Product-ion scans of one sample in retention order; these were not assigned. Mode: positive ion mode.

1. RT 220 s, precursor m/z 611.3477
116.0696 = 49, 169.1333 = 53, 197.1246 = 101, 198.1291 = 43, 201.1197 = 51, 245.1119 = 1000, 246.1151 = 100, 247.1190 = 52, 296.1974 = 44, 373.1661 = 49, 395.2686 = 114, 396.2655 = 41, 472.2832 = 39, 583.3322 = 54

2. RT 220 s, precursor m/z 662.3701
162.0611 = 86, 167.0902 = 111, 195.1098 = 106, 224.1291 = 93, 230.1071 = 90, 245.1135 = 1000, 245.1510 = 122, 246.1136 = 111, 298.1771 = 117, 397.2387 = 135, 455.2652 = 88, 474.2375 = 107, 497.3240 = 107, 537.2936 = 125

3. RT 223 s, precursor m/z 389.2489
179.1175 = 28, 209.0226 = 119, 344.2057 = 53, 345.9515 = 66, 351.1225 = 40, 389.2493 = 1000

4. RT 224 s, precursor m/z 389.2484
123.0842 = 180, 167.0344 = 189, 229.1534 = 96, 243.9381 = 90, 263.1450 = 163, 297.9829 = 183, 327.1692 = 131, 329.1613 = 192, 329.2428 = 137, 347.1747 = 102, 387.2351 = 116, 389.2458 = 1000

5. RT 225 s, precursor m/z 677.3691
170.0571 = 736, 217.1095 = 736, 226.1112 = 931, 243.1359 = 917, 244.1308 = 792, 267.0497 = 1000, 279.1260 = 931, 292.1877 = 889, 326.2086 = 986, 377.2267 = 847, 475.2015 = 778, 484.1839 = 764, 551.2796 = 778, 677.3632 = 958

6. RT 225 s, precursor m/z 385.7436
120.0787 = 1000, 132.1018 = 915, 171.1478 = 301, 172.1457 = 243, 179.1194 = 229, 199.1451 = 349, 233.1699 = 195, 279.1635 = 212, 296.2006 = 202, 297.1990 = 199, 314.1769 = 199, 342.1433 = 260, 343.1716 = 192, 359.2378 = 223

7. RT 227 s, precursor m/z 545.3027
101.0534 = 172, 116.0725 = 202, 120.0672 = 199, 173.1300 = 675, 201.1215 = 484, 229.1494 = 1000, 244.1257 = 178, 253.0338 = 194, 300.1611 = 243, 300.1924 = 855, 383.2244 = 216, 384.2256 = 295, 463.2618 = 260, 480.9721 = 183

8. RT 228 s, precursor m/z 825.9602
197.1279 = 199, 227.1032 = 251, 230.1149 = 207, 244.1194 = 135, 296.1967 = 242, 331.1625 = 241, 344.1783 = 822, 472.2366 = 157, 583.3171 = 206, 707.4041 = 199, 725.4203 = 1000, 726.4273 = 244, 727.4365 = 146, 825.9691 = 477

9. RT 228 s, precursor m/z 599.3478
132.1022 = 66, 197.1280 = 102, 217.1339 = 75, 230.1111 = 132, 245.1262 = 84, 296.1972 = 169, 331.1572 = 294, 360.1965 = 57, 376.2216 = 234, 473.2752 = 1000, 474.2781 = 225, 475.2856 = 67, 572.3427 = 208, 573.3456 = 75

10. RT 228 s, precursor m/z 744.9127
169.1326 = 235, 195.0771 = 64, 197.1293 = 121, 229.1512 = 1000, 230.1579 = 149, 255.0972 = 69, 338.1324 = 199, 367.2287 = 64, 409.2086 = 159, 437.2012 = 191, 438.1928 = 64, 550.2869 = 219, 607.2931 = 69, 686.4100 = 98

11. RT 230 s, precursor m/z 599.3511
197.1357 = 146, 230.1152 = 219, 245.1225 = 174, 255.8297 = 177, 279.1675 = 192, 280.1640 = 135, 296.2034 = 212, 331.1607 = 150, 341.1269 = 172, 360.2020 = 181, 376.2203 = 148, 398.2689 = 135, 473.2800 = 1000, 474.2769 = 415

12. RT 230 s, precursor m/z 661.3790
197.1250 = 294, 227.0982 = 270, 229.1198 = 123, 245.1310 = 127, 247.1296 = 213, 296.2031 = 289, 344.1816 = 1000, 345.1822 = 384, 367.2736 = 247, 395.2603 = 457, 396.2717 = 129, 455.2705 = 154, 456.2587 = 154, 584.3401 = 127

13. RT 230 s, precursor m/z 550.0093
200.1378 = 1000, 202.0993 = 156, 212.0999 = 176, 247.9062 = 195, 250.0684 = 173, 313.0832 = 160, 325.7139 = 163, 341.0977 = 156, 360.1985 = 234, 397.2608 = 199, 398.2356 = 199, 434.2731 = 182, 473.2378 = 169, 474.2737 = 163

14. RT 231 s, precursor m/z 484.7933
86.0947 = 174, 132.1007 = 1000, 133.1027 = 189, 197.1255 = 125, 199.1081 = 174, 217.1262 = 140, 298.1782 = 318, 342.1779 = 206, 346.2008 = 135, 397.2424 = 218, 398.2487 = 147, 468.3177 = 139, 473.2784 = 641, 474.2750 = 138

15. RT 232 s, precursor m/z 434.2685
86.0977 = 335, 132.0998 = 1000, 197.1248 = 576, 250.1975 = 138, 254.1048 = 143, 295.1859 = 294, 296.1959 = 436, 297.2035 = 243, 342.1803 = 283, 367.2645 = 220, 393.2424 = 237, 394.2559 = 229, 395.2665 = 448, 396.2647 = 134

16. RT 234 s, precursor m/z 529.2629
84.0404 = 171, 103.0545 = 230, 183.1467 = 210, 223.1042 = 194, 227.1158 = 798, 230.1587 = 167, 245.1086 = 635, 255.1109 = 651, 283.1059 = 1000, 284.0454 = 175, 380.1571 = 393, 493.2679 = 226, 511.2620 = 325, 527.2230 = 266

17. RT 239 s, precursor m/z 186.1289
123.1151 = 125, 143.9517 = 133, 145.0973 = 99, 161.9912 = 88, 163.1134 = 1000, 164.1194 = 269, 186.1262 = 195

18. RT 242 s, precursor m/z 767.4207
217.1238 = 290, 227.1000 = 400, 245.1289 = 303, 310.1419 = 226, 344.1780 = 1000, 381.2081 = 295, 409.2064 = 671, 410.2156 = 245, 508.2678 = 726, 509.2845 = 232, 583.3310 = 221, 584.3156 = 192, 607.3002 = 179, 607.3434 = 984

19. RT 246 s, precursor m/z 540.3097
132.0973 = 358, 169.1324 = 488, 184.0963 = 251, 217.1304 = 352, 245.1270 = 288, 310.1405 = 388, 376.2377 = 267, 381.2138 = 354, 395.2557 = 206, 409.1954 = 260, 473.2834 = 1000, 474.2719 = 530, 508.2772 = 385, 509.2681 = 215

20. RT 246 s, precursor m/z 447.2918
278.1886 = 157, 317.1490 = 176, 329.1088 = 145, 381.1173 = 151, 398.9231 = 233, 421.2674 = 110, 447.2854 = 1000

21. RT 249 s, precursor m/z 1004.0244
251.1551 = 131, 262.0621 = 156, 301.1515 = 131, 375.2116 = 156, 398.1869 = 147, 486.1507 = 141, 515.3215 = 156, 519.2391 = 159, 532.0891 = 113, 890.8914 = 119, 934.5550 = 128, 943.8947 = 177, 943.9839 = 1000, 946.3845 = 125

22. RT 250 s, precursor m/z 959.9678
195.1185 = 230, 205.0960 = 204, 267.9907 = 208, 275.2054 = 298, 356.1155 = 217, 383.2012 = 208, 416.9185 = 204, 480.4807 = 217, 599.7335 = 213, 693.9274 = 213, 809.3240 = 234, 825.9539 = 247, 957.9991 = 515, 959.9667 = 1000

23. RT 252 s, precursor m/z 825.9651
187.1043 = 126, 227.9410 = 116, 241.8983 = 126, 247.8844 = 129, 261.8979 = 129, 281.9453 = 236, 581.9247 = 211, 607.2896 = 123, 623.4252 = 131, 655.9368 = 123, 656.3966 = 154, 693.9398 = 116, 693.9918 = 172, 825.9608 = 1000

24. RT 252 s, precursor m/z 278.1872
91.0386 = 66, 92.0434 = 80, 105.0636 = 85, 117.0713 = 126, 155.0847 = 143, 191.0882 = 88, 201.0402 = 83, 218.1072 = 148, 233.1357 = 318, 233.9468 = 74, 235.8591 = 83, 242.2557 = 30, 278.1855 = 1000

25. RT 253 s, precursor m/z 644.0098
116.0678 = 1000, 245.1138 = 794, 322.1986 = 520, 373.0698 = 561, 391.1740 = 479, 508.9168 = 548, 516.0421 = 507, 539.1674 = 465, 580.0499 = 644, 602.8759 = 151, 619.0965 = 753, 621.9515 = 507, 623.2513 = 479

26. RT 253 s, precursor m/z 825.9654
245.8915 = 224, 263.9028 = 153, 267.0546 = 109, 272.9298 = 124, 287.9143 = 107, 299.9284 = 136, 335.8990 = 103, 579.9446 = 149, 582.9521 = 111, 602.0321 = 101, 615.9307 = 107, 693.9516 = 147, 695.9360 = 132, 825.9687 = 1000

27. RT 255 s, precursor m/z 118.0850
118.0609 = 109, 118.0844 = 1000, 118.4062 = 34

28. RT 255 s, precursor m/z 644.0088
95.0493 = 172, 132.9837 = 172, 173.0805 = 212, 179.0542 = 145, 231.1151 = 182, 263.1375 = 131, 289.1417 = 155, 322.0798 = 155, 325.1662 = 141, 366.7900 = 178, 416.4992 = 178, 546.2259 = 212, 641.3828 = 121, 643.9996 = 1000

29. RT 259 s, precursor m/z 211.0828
194.2063 = 1000

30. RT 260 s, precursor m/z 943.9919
288.1429 = 118, 297.2855 = 71, 417.2119 = 47, 420.1872 = 67, 446.7271 = 34, 514.9045 = 58, 594.9584 = 62, 603.9988 = 38, 660.2799 = 33, 727.6989 = 67, 821.2849 = 71, 858.8341 = 42, 877.4646 = 71, 943.9879 = 1000

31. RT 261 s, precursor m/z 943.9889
159.0289 = 78, 227.0311 = 60, 242.9667 = 73, 243.1411 = 52, 255.0887 = 88, 341.8974 = 55, 430.9723 = 76, 432.9401 = 50, 482.1903 = 59, 583.3204 = 53, 711.4362 = 54, 894.7437 = 52, 926.9651 = 64, 943.9864 = 1000

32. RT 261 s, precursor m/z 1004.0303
219.0965 = 75, 231.0685 = 77, 260.1456 = 106, 264.1283 = 78, 327.2131 = 70, 357.2054 = 78, 388.9455 = 70, 461.2162 = 74, 481.0279 = 106, 734.3370 = 70, 943.8531 = 74, 943.9842 = 1000, 944.8858 = 81, 944.9790 = 160

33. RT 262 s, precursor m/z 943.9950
181.0806 = 104, 193.1903 = 130, 344.8882 = 92, 359.1046 = 92, 466.7945 = 77, 621.3758 = 122, 709.1391 = 107, 789.9931 = 94, 815.7883 = 128, 845.8300 = 68, 873.3586 = 58, 894.8177 = 60, 942.4536 = 58, 943.9849 = 1000

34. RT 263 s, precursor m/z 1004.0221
156.0735 = 136, 169.0605 = 143, 203.0635 = 136, 313.0619 = 109, 368.1773 = 96, 383.0670 = 111, 535.7955 = 133, 644.0156 = 109, 738.9841 = 99, 775.3941 = 101, 866.7135 = 114, 943.9987 = 1000, 944.9779 = 217, 969.5141 = 111

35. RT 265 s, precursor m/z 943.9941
99.0404 = 104, 215.0883 = 93, 291.9604 = 90, 347.0910 = 63, 434.7601 = 63, 451.5184 = 101, 533.9090 = 108, 549.1818 = 62, 659.3701 = 84, 728.9194 = 76, 746.9119 = 67, 832.2538 = 65, 851.9427 = 67, 943.9899 = 1000

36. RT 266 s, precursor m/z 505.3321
80.9491 = 120, 126.0506 = 36, 197.1635 = 75, 216.1269 = 84, 233.1209 = 63, 249.1298 = 72, 311.0787 = 88, 341.1608 = 72, 465.8715 = 57, 503.2573 = 70, 505.3286 = 1000

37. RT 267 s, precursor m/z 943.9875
155.0709 = 106, 222.8802 = 51, 292.8867 = 56, 359.8849 = 38, 439.2078 = 50, 453.0744 = 48, 483.0972 = 19, 588.3251 = 30, 604.5897 = 44, 612.9622 = 36, 657.3342 = 35, 888.1235 = 18, 899.3507 = 30, 943.9913 = 1000

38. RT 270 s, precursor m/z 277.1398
117.0776 = 71, 277.1400 = 1000

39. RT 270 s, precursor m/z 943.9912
195.0928 = 93, 219.8984 = 65, 283.1472 = 39, 302.1081 = 42, 321.0287 = 52, 377.0883 = 38, 577.2827 = 55, 578.3041 = 42, 785.0014 = 67, 790.9884 = 36, 807.2947 = 62, 834.6677 = 121, 941.4717 = 39, 943.9987 = 1000

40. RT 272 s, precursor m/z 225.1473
164.0768 = 763, 195.0857 = 899, 207.0382 = 661, 221.0328 = 1000

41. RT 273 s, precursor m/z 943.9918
279.1503 = 116, 295.0152 = 94, 353.1490 = 80, 366.1230 = 85, 589.1981 = 54, 602.6456 = 38, 628.8110 = 68, 637.9659 = 102, 645.0415 = 97, 729.9871 = 78, 877.2864 = 83, 884.9188 = 40, 891.4864 = 64, 943.9896 = 1000

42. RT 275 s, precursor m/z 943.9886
307.1736 = 51, 326.1744 = 63, 343.1902 = 60, 421.3447 = 81, 562.7213 = 46, 677.9506 = 69, 689.4790 = 65, 793.2650 = 121, 810.8402 = 60, 859.4760 = 93, 897.1031 = 113, 915.4385 = 62, 941.4711 = 55, 943.9965 = 1000

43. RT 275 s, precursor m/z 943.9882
312.9650 = 67, 338.0630 = 81, 466.1340 = 69, 498.6075 = 136, 533.2601 = 75, 539.2277 = 96, 600.6329 = 110, 644.0126 = 81, 659.9812 = 96, 670.7764 = 77, 733.0219 = 65, 855.3892 = 100, 901.8816 = 75, 943.9964 = 1000

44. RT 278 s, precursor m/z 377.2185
166.0786 = 132, 216.0246 = 22, 239.1073 = 92, 265.0972 = 90, 279.1082 = 102, 331.2146 = 65, 332.9508 = 96, 336.1712 = 86, 337.2108 = 114, 355.1998 = 47, 375.2118 = 128, 377.2184 = 1000

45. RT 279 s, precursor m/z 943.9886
237.1292 = 102, 366.8000 = 75, 472.8692 = 82, 509.1991 = 75, 521.8293 = 48, 575.9484 = 47, 624.5753 = 70, 842.6890 = 59, 847.1296 = 52, 850.8917 = 90, 934.9960 = 149, 940.9783 = 47, 941.4582 = 70, 943.9980 = 1000

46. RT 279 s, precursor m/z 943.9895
205.0934 = 772, 295.0466 = 807, 325.1642 = 474, 378.0581 = 508, 410.2374 = 859, 447.1875 = 684, 578.9023 = 719, 610.3371 = 596, 713.3053 = 421, 870.5253 = 649, 895.3406 = 456, 902.0303 = 386, 917.3690 = 1000, 926.5947 = 228

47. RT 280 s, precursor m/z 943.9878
139.8447 = 394, 183.1511 = 1000, 229.1218 = 639, 292.9642 = 377, 323.0221 = 787, 344.3754 = 606, 364.9900 = 525, 442.2508 = 689, 502.3138 = 574, 610.1547 = 574, 657.0257 = 394, 687.0370 = 541, 742.8547 = 672, 902.0899 = 591

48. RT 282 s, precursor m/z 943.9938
111.0403 = 93, 163.1375 = 59, 189.1615 = 81, 229.1881 = 57, 323.1089 = 59, 365.3798 = 84, 369.2097 = 63, 423.3604 = 251, 441.3697 = 178, 442.3760 = 59, 635.3903 = 65, 670.7966 = 96, 843.3814 = 73, 943.9879 = 1000

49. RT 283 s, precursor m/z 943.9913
85.0284 = 165, 163.0593 = 167, 189.1558 = 177, 365.3160 = 222, 405.3405 = 188, 423.3572 = 814, 424.3690 = 383, 441.3666 = 1000, 442.3705 = 282, 460.9747 = 157, 618.3859 = 155, 635.4113 = 210, 636.4345 = 133, 943.9938 = 833

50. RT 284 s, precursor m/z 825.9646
272.9283 = 85, 284.8809 = 94, 327.9757 = 87, 337.2033 = 85, 351.9428 = 132, 371.9541 = 78, 421.8627 = 89, 451.9120 = 196, 453.9516 = 131, 469.9273 = 82, 524.9933 = 78, 579.9559 = 76, 581.9272 = 83, 825.9655 = 1000

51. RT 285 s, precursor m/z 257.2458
80.9456 = 82, 132.9946 = 160, 139.1115 = 190, 151.1392 = 177, 168.1379 = 150, 233.0735 = 183, 252.1144 = 59, 257.2428 = 1000

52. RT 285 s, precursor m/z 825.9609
187.1767 = 166, 228.8988 = 126, 245.8820 = 182, 256.8188 = 172, 265.8998 = 121, 321.1261 = 118, 358.8341 = 110, 377.9164 = 137, 395.2196 = 110, 469.9182 = 150, 673.9250 = 107, 694.8711 = 156, 780.7761 = 110, 825.9589 = 1000

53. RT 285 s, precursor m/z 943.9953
235.0973 = 92, 257.1410 = 70, 259.1069 = 66, 259.1414 = 169, 364.9641 = 116, 387.1576 = 132, 492.1505 = 127, 539.9526 = 88, 584.2956 = 66, 635.4215 = 77, 797.4537 = 55, 890.0314 = 83, 901.9598 = 79, 943.9899 = 1000

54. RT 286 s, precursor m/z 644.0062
128.0400 = 242, 209.0178 = 125, 262.7450 = 212, 379.1950 = 103, 427.9453 = 88, 514.2511 = 77, 525.1631 = 139, 587.0817 = 161, 619.9863 = 135, 644.0036 = 1000

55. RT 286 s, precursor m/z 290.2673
227.9568 = 704, 242.2350 = 574, 242.9379 = 1000, 268.0213 = 685

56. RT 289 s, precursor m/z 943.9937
83.0219 = 101, 457.3620 = 66, 509.9110 = 118, 639.2143 = 66, 722.8144 = 52, 750.1244 = 74, 758.9928 = 56, 796.9454 = 45, 878.9344 = 39, 882.9720 = 39, 888.2222 = 83, 942.1085 = 41, 944.0013 = 1000

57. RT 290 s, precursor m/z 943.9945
109.0346 = 38, 205.1098 = 39, 303.8884 = 39, 340.2008 = 94, 450.1974 = 125, 576.6826 = 56, 740.8813 = 52, 772.9229 = 53, 814.9073 = 48, 849.0209 = 25, 853.1312 = 102, 896.7047 = 39, 908.9609 = 91, 943.9874 = 1000

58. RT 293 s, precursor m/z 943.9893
123.9330 = 165, 337.1899 = 89, 439.0335 = 130, 481.3041 = 89, 567.9630 = 180, 572.9481 = 103, 601.8903 = 136, 633.4152 = 89, 639.0447 = 145, 653.0167 = 106, 792.4989 = 89, 877.8461 = 86, 879.1729 = 94, 943.9852 = 1000

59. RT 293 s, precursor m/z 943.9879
133.9836 = 131, 302.2655 = 89, 308.9948 = 101, 309.0876 = 117, 327.2319 = 73, 343.7330 = 67, 373.2308 = 93, 430.9846 = 87, 440.3475 = 91, 500.3372 = 91, 558.7999 = 81, 600.8501 = 101, 796.3854 = 75, 943.9886 = 1000

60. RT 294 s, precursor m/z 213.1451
95.0870 = 253, 105.0566 = 349, 109.0998 = 278, 131.9009 = 216, 149.1308 = 224, 150.1310 = 216, 172.9560 = 249, 189.9987 = 278, 195.1146 = 274, 195.1388 = 1000

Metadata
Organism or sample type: Staphylococcus aureus
Instrument: maXis
Run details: clinical group: atopic dermatitis; extract: ethyl acetate/methanol 50/50, SPE Oasis HLB; material: bacterial isolate extract
Project: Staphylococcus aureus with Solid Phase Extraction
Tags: metabolomics, LC-MS
